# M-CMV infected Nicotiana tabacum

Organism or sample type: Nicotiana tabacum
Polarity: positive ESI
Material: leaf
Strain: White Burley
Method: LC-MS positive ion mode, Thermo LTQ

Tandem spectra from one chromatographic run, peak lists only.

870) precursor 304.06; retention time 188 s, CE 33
> 199.08 18
> 286.82 100

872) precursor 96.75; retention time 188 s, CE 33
> 95.87 88
> 96.93 100

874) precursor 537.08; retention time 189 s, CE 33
> 281.14 4
> 301.24 4
> 343.24 40
> 357.20 20
> 375.21 54
> 503.03 3
> 505.19 5
> 519.22 100

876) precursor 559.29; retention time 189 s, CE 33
> 483.26 4
> 485.34 3
> 527.34 100
> 528.33 25
> 541.27 8
> 542.26 3

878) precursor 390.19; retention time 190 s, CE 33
> 196.95 20
> 355.18 32
> 371.33 3
> 372.22 9
> 372.86 100

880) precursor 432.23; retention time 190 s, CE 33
> 199.10 33
> 201.31 7
> 217.19 100
> 219.16 5
> 235.21 36
> 379.28 7
> 397.03 8
> 413.70 13
> 414.36 20
> 415.42 6

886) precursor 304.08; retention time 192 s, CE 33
> 199.02 20
> 286.14 19
> 286.91 100

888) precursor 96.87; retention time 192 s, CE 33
> 68.93 1
> 96.96 100

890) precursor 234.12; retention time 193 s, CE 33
> 217.13 100

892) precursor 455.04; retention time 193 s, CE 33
> 239.03 100

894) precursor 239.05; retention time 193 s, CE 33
> 168.24 11
> 193.17 12
> 194.02 17
> 194.98 15
> 197.06 13
> 207.07 9
> 212.09 14
> 220.41 42
> 221.26 100
> 222.26 21

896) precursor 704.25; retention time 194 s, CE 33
> 492.29 3
> 524.35 43
> 542.41 21
> 654.39 4
> 686.27 100

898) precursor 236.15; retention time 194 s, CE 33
> 217.27 5
> 218.16 100
> 219.10 23

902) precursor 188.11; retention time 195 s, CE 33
> 170.06 100

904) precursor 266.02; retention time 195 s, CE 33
> 231.04 100

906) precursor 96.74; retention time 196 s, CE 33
> 69.03 1
> 96.80 100

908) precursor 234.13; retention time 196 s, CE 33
> 217.10 100

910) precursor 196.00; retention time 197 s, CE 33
> 163.02 10
> 163.86 100
> 177.03 5
> 178.09 4
> 181.99 3

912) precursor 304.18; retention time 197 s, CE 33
> 199.01 17
> 285.22 3
> 286.73 100

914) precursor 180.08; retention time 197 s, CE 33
> 131.88 11
> 132.97 40
> 134.05 36
> 135.00 6
> 146.97 3
> 147.97 6
> 150.96 4
> 160.97 7
> 162.09 10
> 163.05 100

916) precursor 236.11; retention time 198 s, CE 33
> 159.00 100
> 218.14 6
> 218.93 9

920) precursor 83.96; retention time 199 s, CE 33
> 83.03 6
> 83.88 100

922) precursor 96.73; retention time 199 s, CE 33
> 55.01 1
> 96.88 100

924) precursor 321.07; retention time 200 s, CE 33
> 182.08 100
> 302.98 24

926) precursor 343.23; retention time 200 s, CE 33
> 160.10 5
> 204.11 30
> 205.02 3
> 205.99 30
> 207.07 100
> 208.08 9
> 281.25 35
> 282.26 5
> 325.22 27
> 326.13 9

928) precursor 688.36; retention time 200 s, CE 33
> 494.37 85
> 526.23 100
> 656.17 27

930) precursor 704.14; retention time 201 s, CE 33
> 524.24 47
> 542.38 4
> 654.25 4
> 686.25 100

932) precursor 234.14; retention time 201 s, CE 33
> 217.09 100

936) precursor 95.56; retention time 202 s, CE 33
> 62.90 1
> 68.94 1
> 92.86 1
> 95.82 100

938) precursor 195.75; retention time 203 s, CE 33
> 162.96 19
> 163.88 100
> 177.01 6
> 178.06 5
> 181.87 3

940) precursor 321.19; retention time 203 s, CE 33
> 164.16 3
> 182.00 100
> 302.94 12

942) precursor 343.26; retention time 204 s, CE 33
> 160.11 6
> 204.10 84
> 205.16 10
> 206.10 40
> 207.11 100
> 208.16 11
> 281.18 41
> 282.25 9
> 325.05 51
> 326.17 20

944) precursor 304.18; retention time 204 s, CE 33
> 199.01 21
> 286.31 22
> 286.94 100

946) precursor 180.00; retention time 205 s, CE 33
> 131.89 11
> 132.99 36
> 134.00 26
> 134.94 4
> 147.08 4
> 147.98 4
> 151.04 5
> 160.96 9
> 162.19 22
> 163.05 100

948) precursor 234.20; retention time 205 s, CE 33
> 217.08 100

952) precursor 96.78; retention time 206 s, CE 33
> 68.91 2
> 96.86 100

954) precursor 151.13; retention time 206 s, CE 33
> 122.96 100
> 124.03 17
> 151.01 26

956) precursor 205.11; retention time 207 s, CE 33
> 149.10 10
> 168.98 8
> 170.01 24
> 186.11 52
> 187.08 100
> 188.07 6

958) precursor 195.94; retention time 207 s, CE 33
> 163.15 19
> 163.93 100
> 176.98 5
> 177.93 4
> 181.66 6

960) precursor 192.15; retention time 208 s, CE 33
> 174.99 100

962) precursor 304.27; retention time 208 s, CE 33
> 199.09 21
> 285.15 6
> 286.27 17
> 286.93 100

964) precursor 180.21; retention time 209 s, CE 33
> 90.80 6
> 131.93 8
> 133.09 50
> 133.96 48
> 134.99 11
> 148.01 4
> 149.11 4
> 161.18 7
> 162.92 100

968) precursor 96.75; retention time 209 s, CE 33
> 95.89 100
> 96.95 91

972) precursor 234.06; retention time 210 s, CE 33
> 217.07 100

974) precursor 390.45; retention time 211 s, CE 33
> 313.37 100
> 314.35 40
> 325.30 39
> 326.36 28
> 327.39 9
> 343.26 15
> 344.22 11
> 371.43 74
> 372.40 54
> 373.47 16

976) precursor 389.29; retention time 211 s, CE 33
> 312.50 11
> 313.31 100
> 314.24 26
> 325.30 45
> 326.36 21
> 343.34 16
> 344.29 8
> 370.34 6
> 371.37 83
> 372.34 34

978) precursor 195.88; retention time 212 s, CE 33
> 162.93 13
> 163.82 100
> 177.05 5
> 178.03 4
> 181.73 6

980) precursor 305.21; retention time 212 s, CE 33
> 152.10 4
> 164.09 8
> 182.07 8
> 287.01 100
> 288.02 3

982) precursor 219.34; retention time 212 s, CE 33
> 69.96 5
> 87.91 20
> 101.97 17
> 105.92 20
> 174.20 6
> 200.10 100
> 201.21 16

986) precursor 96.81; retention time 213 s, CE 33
> 68.97 1
> 96.94 100

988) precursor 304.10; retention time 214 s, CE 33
> 198.97 22
> 285.32 5
> 286.31 16
> 286.98 100

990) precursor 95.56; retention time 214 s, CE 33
> 94.88 70
> 95.94 100

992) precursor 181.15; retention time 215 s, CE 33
> 133.00 53
> 134.06 100
> 134.99 37
> 135.97 4
> 162.07 3

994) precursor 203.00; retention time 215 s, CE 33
> 157.92 4
> 159.00 100
> 184.06 13
> 185.09 55
> 186.10 4

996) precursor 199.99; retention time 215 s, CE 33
> 182.06 100

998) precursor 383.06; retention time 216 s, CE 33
> 202.97 100

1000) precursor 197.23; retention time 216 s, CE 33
> 138.88 14
> 151.11 14
> 162.93 84
> 164.00 100
> 164.90 61
> 168.00 28
> 179.14 37
> 180.28 91
> 181.15 16
> 196.95 16

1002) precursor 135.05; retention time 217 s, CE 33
> 88.96 3
> 134.97 100

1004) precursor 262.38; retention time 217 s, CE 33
> 200.21 100
> 201.28 13
> 244.27 12

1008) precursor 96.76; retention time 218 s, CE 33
> 95.89 98
> 96.93 100

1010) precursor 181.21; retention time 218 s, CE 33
> 131.99 5
> 133.02 61
> 133.99 100
> 135.03 28
> 161.95 4
> 162.94 3

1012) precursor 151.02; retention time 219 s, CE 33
> 122.01 16
> 123.00 100
> 123.99 7
> 132.92 4
> 151.15 30

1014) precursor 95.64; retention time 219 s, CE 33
> 94.86 64
> 95.82 100

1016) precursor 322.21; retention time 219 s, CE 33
> 305.10 100

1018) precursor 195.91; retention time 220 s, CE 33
> 163.19 33
> 164.00 100
> 177.04 8
> 177.96 8
> 179.04 4
> 181.60 5

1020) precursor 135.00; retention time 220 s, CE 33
> 88.89 17
> 103.00 1
> 106.92 1
> 116.97 1
> 135.00 100

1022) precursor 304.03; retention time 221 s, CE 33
> 199.13 23
> 285.37 5
> 286.27 20
> 286.95 100

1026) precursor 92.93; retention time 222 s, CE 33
> 60.88 28
> 92.82 100

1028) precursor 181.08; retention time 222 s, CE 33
> 132.06 7
> 133.03 68
> 134.00 100
> 135.14 23
> 149.04 3
> 161.94 4
> 162.91 15

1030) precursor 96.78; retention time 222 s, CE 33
> 68.87 1
> 96.84 100

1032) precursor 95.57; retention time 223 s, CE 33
> 94.96 59
> 95.96 100

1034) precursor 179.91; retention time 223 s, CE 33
> 132.05 33
> 133.03 100
> 134.01 38
> 151.02 7
> 160.99 8
> 161.98 8
> 163.02 41

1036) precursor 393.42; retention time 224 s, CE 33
> 149.09 100
> 150.08 46
> 166.80 16
> 231.24 22
> 261.00 90
> 273.18 19
> 279.17 19
> 280.20 30
> 361.38 21
> 375.42 16

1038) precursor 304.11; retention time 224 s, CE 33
> 110.99 3
> 199.02 26
> 200.11 56
> 218.17 9
> 257.27 5
> 258.36 5
> 285.23 8
> 286.21 16
> 286.90 100

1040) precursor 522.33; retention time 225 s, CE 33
> 192.14 16
> 227.20 5
> 313.22 5
> 328.48 16
> 329.34 100
> 330.36 17
> 331.31 7
> 503.52 23
> 504.46 45
> 505.56 24

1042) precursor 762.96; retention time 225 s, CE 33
> 393.32 100

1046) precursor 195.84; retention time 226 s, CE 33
> 162.88 18
> 163.81 100
> 177.09 6
> 178.08 5
> 181.81 5

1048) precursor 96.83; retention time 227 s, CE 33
> 95.82 100
> 96.97 88

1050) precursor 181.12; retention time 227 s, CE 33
> 132.04 7
> 133.04 77
> 134.03 100
> 135.08 21
> 148.91 3
> 161.92 5
> 163.01 18

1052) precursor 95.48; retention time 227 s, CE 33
> 66.98 100

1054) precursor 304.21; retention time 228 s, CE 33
> 199.11 18
> 285.53 4
> 286.90 100

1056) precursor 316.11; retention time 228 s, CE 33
> 271.32 3
> 283.04 3
> 297.32 4
> 298.50 22
> 299.22 100

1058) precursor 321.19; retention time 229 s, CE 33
> 172.08 19
> 187.05 93
> 285.18 24
> 289.22 15
> 291.37 39
> 292.30 13
> 293.35 16
> 302.19 38
> 303.12 100
> 304.26 16

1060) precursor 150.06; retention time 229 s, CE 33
> 121.95 4
> 123.02 8
> 129.99 2
> 130.94 16
> 131.89 20
> 133.07 4
> 148.23 2
> 150.09 100

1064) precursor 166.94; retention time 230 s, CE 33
> 120.04 17
> 121.01 21
> 134.13 5
> 134.76 100
> 138.00 5
> 139.07 6
> 148.04 10
> 148.97 32
> 150.02 58
> 152.95 12

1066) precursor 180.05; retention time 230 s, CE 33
> 131.97 7
> 133.03 30
> 133.97 22
> 135.09 5
> 162.89 100

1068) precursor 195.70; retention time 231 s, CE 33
> 150.09 5
> 163.07 22
> 163.90 100
> 167.01 6
> 177.11 6
> 178.15 5
> 181.92 3

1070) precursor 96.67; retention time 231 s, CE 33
> 95.93 100
> 96.86 82

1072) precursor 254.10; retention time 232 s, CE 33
> 148.99 4
> 236.93 100

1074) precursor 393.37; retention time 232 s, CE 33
> 148.93 80
> 150.02 30
> 185.13 27
> 201.19 29
> 203.07 100
> 214.93 25
> 231.22 34
> 280.11 22
> 374.41 32
> 375.41 44

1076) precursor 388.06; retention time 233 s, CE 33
> 191.20 65
> 313.30 21
> 324.23 26
> 325.33 77
> 341.34 22
> 342.42 18
> 355.24 17
> 369.30 21
> 370.53 82
> 371.30 100

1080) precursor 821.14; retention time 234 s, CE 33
> 303.14 6
> 583.58 6
> 627.34 43
> 641.49 3
> 659.22 100
> 789.38 6

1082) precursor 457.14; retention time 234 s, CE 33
> 133.04 8
> 191.12 58
> 209.22 19
> 403.28 6
> 421.15 34
> 438.56 15
> 439.21 100

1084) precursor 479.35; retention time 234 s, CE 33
> 289.16 12
> 393.36 10
> 435.40 100
> 436.40 21

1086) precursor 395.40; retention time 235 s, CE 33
> 153.10 66
> 185.05 30
> 233.06 61
> 234.14 12
> 264.99 18
> 275.14 100
> 276.11 24
> 305.59 11
> 376.49 12
> 377.38 21

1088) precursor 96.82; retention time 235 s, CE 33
> 54.90 1
> 96.88 100

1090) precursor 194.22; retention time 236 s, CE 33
> 165.92 100
> 167.02 10

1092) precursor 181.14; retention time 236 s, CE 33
> 132.06 7
> 133.00 70
> 134.06 100
> 135.04 22
> 148.90 5
> 161.95 4
> 163.01 28
> 164.02 3

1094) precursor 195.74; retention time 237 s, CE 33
> 134.11 3
> 162.98 23
> 163.87 100
> 166.98 7
> 177.06 8
> 178.09 6
> 181.87 4

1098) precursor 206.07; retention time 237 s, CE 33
> 187.13 5
> 188.96 100

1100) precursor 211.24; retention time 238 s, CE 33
> 132.87 8
> 148.98 69
> 151.09 9
> 164.13 10
> 174.93 14
> 177.90 36
> 179.02 22
> 192.33 31
> 193.01 100
> 193.97 18

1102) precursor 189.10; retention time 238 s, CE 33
> 155.99 5
> 171.04 100
> 189.00 7

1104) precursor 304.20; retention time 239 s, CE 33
> 134.05 24
> 135.08 47
> 136.00 29
> 199.13 18
> 257.27 4
> 272.11 5
> 273.26 5
> 285.14 17
> 286.10 11
> 286.79 100

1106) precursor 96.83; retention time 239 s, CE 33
> 68.99 1
> 96.96 100

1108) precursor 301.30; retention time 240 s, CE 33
> 132.92 100
> 133.97 78
> 270.17 6
> 271.13 8

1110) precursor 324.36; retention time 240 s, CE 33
> 172.00 7
> 190.05 51
> 191.04 8
> 293.30 13
> 294.25 100
> 295.22 28

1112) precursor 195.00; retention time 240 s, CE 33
> 162.99 100

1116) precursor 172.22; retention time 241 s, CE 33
> 109.01 7
> 136.92 3
> 154.11 100
> 155.05 8

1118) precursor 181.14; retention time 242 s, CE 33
> 132.15 9
> 133.11 81
> 134.05 100
> 135.07 23
> 148.97 6
> 160.99 3
> 161.99 5
> 162.99 26
> 164.12 3

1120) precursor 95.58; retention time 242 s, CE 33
> 94.86 46
> 95.82 100

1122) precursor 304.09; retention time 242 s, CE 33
> 199.09 20
> 285.31 7
> 286.41 25
> 287.02 100

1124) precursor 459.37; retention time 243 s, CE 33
> 133.12 4
> 135.04 13
> 175.16 28
> 193.10 40
> 211.11 100
> 423.24 15
> 441.16 8

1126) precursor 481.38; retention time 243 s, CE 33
> 395.41 10
> 419.38 3
> 437.38 100
> 438.37 23

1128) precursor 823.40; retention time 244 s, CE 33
> 538.42 39
> 627.46 31
> 628.38 38
> 659.41 84
> 660.34 100
> 661.48 19
> 700.39 15
> 791.44 20
> 804.69 16
> 805.54 33

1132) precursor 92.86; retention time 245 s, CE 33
> 60.84 20
> 74.89 2
> 90.79 4
> 92.93 100

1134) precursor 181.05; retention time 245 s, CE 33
> 132.12 8
> 133.09 68
> 134.08 100
> 135.03 21
> 148.83 7
> 162.02 6
> 162.97 99
> 164.02 3

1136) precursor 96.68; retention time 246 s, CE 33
> 95.96 100
> 96.99 67

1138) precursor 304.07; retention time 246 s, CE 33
> 199.00 14
> 285.37 6
> 286.82 100
